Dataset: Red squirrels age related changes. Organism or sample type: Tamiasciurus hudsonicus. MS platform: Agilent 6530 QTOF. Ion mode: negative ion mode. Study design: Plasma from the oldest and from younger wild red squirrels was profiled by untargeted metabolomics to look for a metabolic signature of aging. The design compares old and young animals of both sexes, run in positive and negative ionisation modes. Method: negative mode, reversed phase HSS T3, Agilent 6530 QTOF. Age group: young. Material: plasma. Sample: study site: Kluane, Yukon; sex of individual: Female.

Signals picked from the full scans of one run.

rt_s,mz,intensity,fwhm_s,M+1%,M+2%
343,547.168,4.0e3,5,25,-
344,265.075,1.0e4,7,14,-
344,162.839,9.3e3,15,-,-
344,336.072,4.7e3,9,23,-
344,261.055,1.7e3,6,-,-
345,74.025,3.9e3,7,-,-
345,228.043,5.7e3,6,16,36
345,367.065,5.0e3,10,16,-
345,255.821,4.2e3,8,10,95
345,407.122,2.9e3,4,20,-
345,352.908,2.4e3,4,-,-
345,357.037,2.3e3,9,-,-
345,514.134,2.1e3,5,25,-
345,354.905,1.9e3,5,-,-
346,260.054,1.0e4,7,-,-
346,385.140,4.3e3,5,27,-
346,164.835,3.2e3,15,-,-
346,165.020,2.6e3,3,-,-
346,252.084,1.6e3,10,-,-
347,151.040,4.8e3,7,-,-
347,175.033,1.7e3,4,-,-
348,443.192,1.8e3,6,-,-
350,318.059,2.2e3,5,-,-
351,197.022,1.8e3,7,-,-
352,279.000,5.1e3,5,12,15
352,179.052,1.7e3,8,-,-
353,181.049,2.5e3,8,-,-
354,279.053,3.8e3,12,-,-
354,233.007,1.9e3,4,-,-
354,197.025,1.7e3,8,-,-
355,189.112,3.1e3,11,-,-
356,188.092,3.1e3,11,-,-
358,263.149,1.9e3,4,-,-
358,173.081,1.6e3,10,-,-
359,197.022,1.9e3,10,-,-
360,295.047,2.7e3,33,-,-
361,157.049,1.8e3,10,-,-
362,417.202,2.0e3,5,25,37
365,170.082,5.2e3,6,-,-
369,261.084,1.7e3,4,-,-
